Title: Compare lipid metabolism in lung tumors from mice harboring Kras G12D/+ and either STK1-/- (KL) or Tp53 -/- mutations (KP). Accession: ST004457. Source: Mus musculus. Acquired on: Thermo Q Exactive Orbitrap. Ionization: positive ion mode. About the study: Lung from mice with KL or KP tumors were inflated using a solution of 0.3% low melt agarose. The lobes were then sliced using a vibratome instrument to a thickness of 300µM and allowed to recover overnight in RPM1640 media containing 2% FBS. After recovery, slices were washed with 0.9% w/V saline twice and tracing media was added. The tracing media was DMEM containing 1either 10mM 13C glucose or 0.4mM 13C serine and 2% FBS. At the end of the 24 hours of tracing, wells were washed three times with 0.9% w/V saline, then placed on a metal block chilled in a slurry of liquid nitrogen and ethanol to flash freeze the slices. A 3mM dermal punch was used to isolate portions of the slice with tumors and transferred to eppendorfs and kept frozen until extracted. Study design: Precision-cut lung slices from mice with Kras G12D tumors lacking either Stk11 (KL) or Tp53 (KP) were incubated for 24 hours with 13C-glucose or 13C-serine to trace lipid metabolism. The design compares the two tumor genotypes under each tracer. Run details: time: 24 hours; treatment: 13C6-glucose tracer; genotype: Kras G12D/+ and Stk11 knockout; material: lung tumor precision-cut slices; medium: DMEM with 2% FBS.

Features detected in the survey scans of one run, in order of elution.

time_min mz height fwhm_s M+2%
11.08 770.642 9.5e5 4 -
11.08 739.570 8.8e5 4 -
11.08 658.524 8.7e5 5 -
11.08 825.646 8.2e5 7 -
11.08 772.650 8.0e5 5 -
11.08 738.566 7.9e5 4 -
11.08 857.778 7.7e5 18 -
11.08 719.531 7.0e5 9 -
11.08 618.226 6.6e5 5 -
11.08 774.656 6.3e5 4 -
11.08 735.556 6.3e5 2 -
11.08 566.553 5.5e6 5 -
11.08 969.772 5.3e6 44 -
11.08 568.559 4.5e6 4 -
11.08 772.547 3.6e6 5 -
11.08 562.539 3.4e6 5 -
11.08 565.549 3.0e6 4 -
11.08 840.574 2.9e6 6 15
11.08 840.557 2.9e6 6 -
11.08 578.593 2.8e6 5 -
11.08 810.527 2.7e6 15 -
11.08 570.566 2.6e6 4 -
11.08 776.578 2.4e6 6 -
11.08 649.400 2.1e6 4 -
11.08 560.533 2.0e6 5 -
11.08 561.536 1.8e6 5 -
11.08 613.595 1.7e6 17 -
11.08 756.596 1.7e6 5 72
11.08 760.609 1.4e6 5 51
11.08 757.536 1.3e6 8 -
11.08 575.583 1.2e6 4 -
11.08 1446.025 1.2e6 3 -
11.08 559.529 1.1e6 4 -
11.08 826.557 1.0e6 4 -
11.08 741.575 1.0e6 4 -
11.08 775.547 9.9e5 8 -
11.08 573.576 9.8e5 4 -
11.08 768.636 8.1e5 4 -
11.08 743.583 7.5e5 5 -
11.08 751.609 7.2e5 5 -
11.08 1568.062 7.2e5 3 -
11.08 635.538 7.1e5 7 -
11.08 850.592 6.8e5 5 75
11.08 952.825 6.1e5 20 -
11.09 787.526 2.7e6 5 -
11.09 876.575 6.6e5 6 -
11.10 805.536 4.1e6 5 -
11.10 823.547 2.7e6 5 -
11.10 857.584 2.7e6 5 15
11.10 1033.733 2.5e6 4 22
11.10 711.591 7.8e5 5 -
11.10 800.551 7.4e5 4 -
11.11 612.591 3.5e6 19 -
11.11 854.553 3.2e6 16 -
11.11 777.583 9.1e5 6 -
11.11 736.584 8.3e5 5 -
11.11 895.568 7.7e5 4 -
11.11 715.604 7.5e5 7 -
11.11 536.276 7.0e5 4 -
11.11 709.584 6.5e5 5 -
11.12 589.518 3.8e6 5 11
11.12 723.539 2.7e6 5 -
11.12 802.537 2.6e6 7 -
11.12 793.547 2.3e6 5 23
11.12 709.608 1.7e6 6 -
11.12 811.530 1.4e6 15 -
11.12 802.558 1.1e6 4 -
11.12 713.598 9.4e5 5 -
11.13 1024.676 2.9e6 5 21
11.13 816.574 2.7e6 4 -
11.13 778.558 2.1e6 4 -
11.13 799.547 1.7e6 7 -
11.13 792.543 1.2e6 4 -
11.13 761.531 1.2e6 4 -
11.13 592.528 7.4e5 6 -
11.13 790.537 7.2e5 3 -
11.14 1229.771 1.8e6 6 37
11.14 739.526 1.3e6 7 -
11.14 888.594 1.3e6 5 -
11.14 1042.737 9.1e5 5 -
11.14 853.577 7.3e5 8 -
11.14 538.519 6.8e5 10 -
11.14 512.276 6.7e5 5 -
11.14 530.287 6.2e5 5 -
11.15 726.503 3.7e6 7 -
11.15 659.511 1.5e6 6 -
11.15 786.527 1.3e6 19 -
11.15 583.507 7.4e5 6 -
11.15 769.547 2.1e6 6 -
11.15 1427.031 6.6e5 6 -
11.16 679.448 2.5e6 5 -
11.16 768.544 1.7e6 4 -
11.16 1450.083 1.2e6 4 -
11.16 1620.093 8.5e5 4 -
11.16 726.594 8.3e5 6 -
11.16 733.617 8.2e5 5 -
11.16 1469.099 6.5e5 4 86
11.16 1586.072 6.3e5 4 -
11.17 711.544 5.9e6 7 -
11.17 589.558 2.2e6 6 -
11.17 771.576 1.6e6 5 -
11.17 729.605 1.4e6 6 94
11.17 788.632 1.3e6 5 -
11.17 780.605 1.2e6 5 -
11.17 728.601 1.1e6 5 -
11.17 785.621 1.1e6 5 -
11.17 852.574 1.1e6 6 -
11.17 585.545 1.0e6 5 -
11.17 781.608 9.9e5 5 -
11.17 1472.052 8.6e5 4 -
11.17 787.627 8.4e5 5 -
11.17 777.534 7.5e5 7 -
11.17 606.615 7.1e5 4 -
11.17 546.309 6.7e5 6 -
11.17 838.594 6.5e5 7 -
11.17 936.625 6.1e5 5 -
11.18 712.547 6.6e6 7 -
11.18 592.568 6.5e6 5 -
11.18 594.575 5.6e6 5 -
11.18 1504.076 3.6e6 4 55
11.18 596.582 3.0e6 5 -
11.18 1408.036 2.7e6 6 45
11.18 782.611 1.7e6 6 -
11.18 708.551 1.5e6 5 -
11.18 1520.038 1.4e6 4 -
11.18 727.598 1.3e6 5 -
11.18 769.597 1.2e6 4 -
11.18 724.588 1.0e6 5 -
11.18 784.583 9.0e5 8 -
11.18 808.582 6.9e5 10 -
11.18 1428.034 6.5e5 6 -
11.18 802.595 6.3e5 10 -
11.19 771.513 6.4e6 5 8
11.19 590.561 4.8e6 6 -
11.19 588.554 3.0e6 5 -
11.19 1515.081 2.7e6 4 36
11.19 1459.066 2.1e6 5 55
11.19 808.559 1.8e6 10 -
11.19 584.541 1.4e6 6 -
11.19 587.552 1.3e6 5 -
11.19 765.585 1.3e6 5 -
11.19 725.590 1.0e6 6 -
11.19 778.596 9.9e5 5 -
11.19 604.609 8.0e5 4 -
11.19 1612.086 7.9e5 5 -
11.19 1527.061 7.1e5 4 -
11.19 763.579 7.0e5 5 -
11.20 784.617 2.4e6 5 -
11.20 786.624 2.2e6 5 -
11.20 586.548 1.6e6 5 -
11.20 814.594 1.3e6 5 -
11.20 897.621 1.0e6 5 -
11.20 778.575 7.6e5 5 -
11.20 1466.089 6.4e5 4 89
11.21 677.558 5.2e6 5 -
11.21 764.580 8.6e5 6 -
11.21 822.526 6.8e5 4 -
11.21 598.588 6.8e5 6 -
11.21 768.595 6.3e5 5 -
11.22 774.563 1.9e6 9 -
11.22 1660.087 1.9e6 3 42
11.22 723.584 1.8e6 7 -
11.22 796.547 1.4e6 5 -
11.22 777.573 1.8e6 4 -
11.22 933.545 1.1e6 4 -
11.22 800.550 6.7e5 4 -
11.23 654.543 6.3e6 8 15
11.23 830.553 6.0e6 8 15
11.23 914.573 4.1e6 5 20
11.23 809.563 3.0e6 9 -
11.23 1477.046 2.6e6 4 57
11.23 833.563 1.6e6 7 -
11.23 948.781 6.3e5 8 -
11.23 805.567 6.1e5 3 -
11.24 931.599 5.6e6 5 -
11.24 1636.087 2.8e6 4 40
11.24 998.798 1.0e6 8 -
11.24 795.563 7.2e5 8 -
11.25 739.557 1.7e6 5 -
11.25 855.557 1.6e6 16 -
11.25 662.475 1.5e6 6 -
11.25 583.323 1.2e6 6 -
11.25 1432.035 1.2e6 7 -
11.25 1792.147 1.1e6 5 66
11.25 646.597 9.1e5 5 -
11.25 746.581 7.4e5 4 -
11.25 637.567 7.2e5 6 -
11.25 565.518 6.4e5 8 -
11.26 852.552 4.1e6 5 -
11.26 743.571 2.8e6 4 59
11.26 741.564 2.6e6 4 -
11.26 740.561 2.1e6 6 -
11.26 822.563 1.3e6 6 -
11.26 737.551 1.3e6 4 -
11.26 736.547 1.0e6 4 -
11.26 916.629 8.4e5 4 -
11.26 1615.079 8.1e5 6 -
11.26 747.584 7.4e5 4 -
11.27 1774.120 4.7e6 4 51
11.27 970.776 2.5e6 38 -
11.27 1750.120 2.0e6 4 42
11.27 738.554 1.3e6 4 -
11.27 642.584 1.3e6 5 -
11.27 1456.034 1.3e6 2 -
11.27 641.581 1.3e6 5 -
11.27 643.587 1.2e6 6 -
11.27 1480.063 1.1e6 6 50
11.27 918.636 9.3e5 5 88
11.27 734.568 7.3e5 10 -
11.27 790.537 6.3e5 4 -
11.27 603.292 6.2e5 5 -
11.27 710.511 6.1e5 4 -
11.28 693.599 5.3e6 4 -
11.28 866.573 4.1e6 5 21
11.28 883.600 3.9e6 6 24
11.28 809.605 2.6e6 6 -
11.28 873.763 1.8e6 20 -
11.28 913.619 1.6e6 6 39
11.28 750.504 1.3e6 7 -
11.28 896.593 1.3e6 5 -
11.28 640.577 1.0e6 6 -
11.28 921.647 1.0e6 5 65
11.28 639.574 1.0e6 6 -
11.28 1791.144 1.0e6 4 -
11.28 797.732 9.7e5 12 -
11.28 827.662 9.2e5 6 -
11.28 672.540 8.5e5 7 -
11.28 645.594 8.5e5 7 -
11.28 901.610 8.0e5 5 84
11.28 994.784 7.8e5 9 -
11.28 931.842 6.7e5 28 -
11.28 900.608 6.3e5 3 -
11.29 620.565 4.9e6 5 8
11.29 909.545 4.8e6 6 -
11.29 675.589 2.1e6 4 -
11.29 644.591 1.2e6 6 -
11.29 1663.105 8.5e5 10 61
11.29 638.571 6.5e5 7 -
11.29 997.794 1.5e6 20 -
11.29 649.400 1.3e6 5 -
11.30 828.553 4.9e6 5 -
11.30 789.573 2.9e6 5 77
11.30 686.475 1.4e6 5 -
11.30 975.799 6.6e5 17 -
11.30 890.816 6.3e5 24 -
11.31 787.567 2.5e6 6 -
11.31 705.565 2.2e6 4 -
11.31 727.575 2.2e6 5 -
11.31 785.560 2.2e6 5 -
11.31 766.538 2.0e6 13 -
11.31 786.563 1.8e6 5 -
11.31 832.568 1.6e6 6 -
11.31 707.572 1.6e6 6 62
11.31 698.541 1.4e6 5 -
11.31 764.532 1.1e6 7 -
11.31 712.527 9.6e5 5 -
11.31 976.822 6.2e5 7 -
11.31 813.975 6.2e5 4 -
11.32 823.547 4.0e6 5 -
11.32 742.537 2.2e6 15 -
11.32 760.200 2.0e6 4 42
11.32 700.549 1.7e6 6 -
11.32 844.613 1.6e6 5 -
11.32 699.546 1.3e6 5 -
11.32 1723.100 1.2e6 6 79
11.32 520.508 8.0e5 6 -
11.32 800.518 6.7e5 4 -
11.32 714.505 6.2e5 7 -
11.33 846.594 2.5e6 5 19
11.33 856.594 1.0e6 5 -
11.33 765.536 9.7e5 10 -
11.33 874.665 9.0e5 4 -
11.34 769.587 2.7e6 7 47
11.34 1699.098 9.8e5 3 62
11.34 1026.693 9.4e5 5 -
11.34 1618.096 9.3e5 7 -
11.34 770.532 7.2e5 12 -
11.34 1553.079 6.9e5 4 53
11.35 763.530 5.2e6 12 -
11.35 764.570 2.9e6 5 -
11.35 803.562 1.0e6 4 -
11.35 873.621 9.1e5 7 -
11.35 1675.096 7.4e5 5 -
11.35 844.587 6.2e5 3 -
11.35 1613.089 6.1e5 5 -
11.36 765.574 4.3e6 5 88
11.36 761.561 3.6e6 5 88
11.36 822.594 3.4e6 5 22
11.36 1484.068 3.1e6 5 51
11.36 662.511 3.0e6 6 -
11.36 1508.067 1.4e6 6 -
11.36 805.573 1.3e6 4 -
11.36 1434.051 1.3e6 8 -
11.36 1587.084 8.5e5 6 -
11.36 786.506 8.1e5 6 -
11.36 821.531 7.7e5 6 -
11.36 1422.051 6.8e5 6 -
11.36 1589.090 6.8e5 5 -
11.36 737.560 6.5e6 5 -
11.36 798.594 6.1e6 5 24
11.36 819.584 5.6e6 4 13
11.36 1463.078 3.8e6 5 37
11.36 656.560 2.6e6 9 25
11.36 736.490 2.5e6 6 -
11.36 1505.078 2.1e6 5 53
11.36 1529.078 1.9e6 5 46
11.36 916.589 1.7e6 6 -
11.36 781.568 1.7e6 4 -
11.36 782.571 1.4e6 4 -
11.36 797.530 1.4e6 6 -
11.36 739.499 1.3e6 6 -
11.36 776.520 9.9e5 7 -
11.36 622.598 6.7e5 12 -
11.36 842.562 6.5e5 6 -
11.37 802.557 2.5e6 5 -
11.37 933.616 2.4e6 6 -
11.37 743.541 1.1e6 15 -
11.37 618.584 9.2e5 5 -
11.37 620.591 8.0e5 6 -
11.38 747.594 4.9e6 6 -
11.38 753.523 2.3e6 9 -
11.38 813.574 2.1e6 4 -
11.38 1624.078 1.0e6 7 -
11.38 838.594 9.4e5 5 -
11.38 1588.088 9.3e5 6 -
11.38 839.598 8.6e5 3 -
11.38 817.559 8.6e5 12 -
11.38 859.528 7.4e5 12 -
11.39 1460.068 6.7e6 8 52
11.39 913.579 4.5e6 6 -
11.39 736.583 1.4e6 4 -
11.39 871.757 1.1e6 25 -
11.39 1648.078 1.1e6 7 -
11.39 1611.082 9.1e5 5 -
11.39 694.480 7.4e5 6 -
11.39 808.584 7.1e5 3 -
11.40 839.552 6.7e6 10 -
11.40 753.574 5.3e6 4 -
11.40 934.620 1.2e6 5 -
11.40 902.575 6.1e5 4 -
11.41 712.490 6.6e6 5 10
11.41 752.519 5.6e6 9 -
11.41 691.500 2.9e6 5 -
11.41 715.574 2.6e6 5 -
11.41 814.593 2.6e6 5 -
11.41 715.501 2.3e6 4 -
11.41 796.548 1.8e6 6 -
11.41 951.819 1.7e6 28 -
11.41 858.524 1.5e6 9 -
11.41 863.788 8.6e5 10 -
11.41 826.592 8.4e5 7 -
11.41 674.560 8.4e5 4 -
11.41 798.528 6.8e5 18 -
11.41 1567.077 6.6e5 5 -
11.41 874.767 6.5e5 9 -
11.41 1601.082 6.1e5 8 -
11.42 903.810 1.7e6 21 -
11.42 767.541 9.2e5 11 -
11.42 923.637 9.0e5 5 -
11.42 1625.082 8.8e5 9 -
11.42 739.545 8.7e5 6 -
11.42 817.605 7.7e5 5 -
11.42 1542.073 6.9e5 6 -
11.42 763.547 6.3e5 4 -
11.43 534.488 1.2e6 5 -
11.43 1649.083 8.4e5 13 -
11.43 857.778 7.9e5 7 -
11.43 1534.084 2.7e6 6 -
11.43 768.579 2.1e6 5 -
11.43 811.578 2.0e6 7 -
11.43 772.547 1.1e6 7 -
11.43 824.580 1.1e6 10 -
11.43 531.462 8.2e5 15 -
11.43 594.544 7.8e5 5 -
11.44 824.751 4.1e6 20 -
11.44 591.534 3.0e6 5 13
11.44 784.584 2.1e6 5 22
11.44 738.542 1.9e6 7 -
11.44 826.535 1.4e6 5 -
11.44 848.609 1.1e6 4 -
11.44 952.823 7.0e5 13 -
11.45 785.605 3.5e6 5 -
11.45 842.589 3.2e6 4 22
11.45 950.816 3.0e6 26 -
11.45 834.525 2.3e6 9 -
11.45 1448.068 1.6e6 5 37
11.45 1255.788 9.6e5 5 -
11.45 766.594 9.4e5 6 -
11.45 1261.813 7.7e5 4 -
11.45 1600.078 7.6e5 6 -
11.45 540.534 6.1e5 7 -
11.46 889.579 6.5e6 5 -
11.46 899.779 5.0e6 10 -
11.46 516.425 2.8e6 4 -
11.46 632.560 2.5e6 5 -
11.46 564.428 2.2e6 4 -
11.46 909.615 1.9e6 4 -
11.46 825.563 1.6e6 4 -
11.46 862.785 1.5e6 9 -
11.46 892.589 1.5e6 5 -
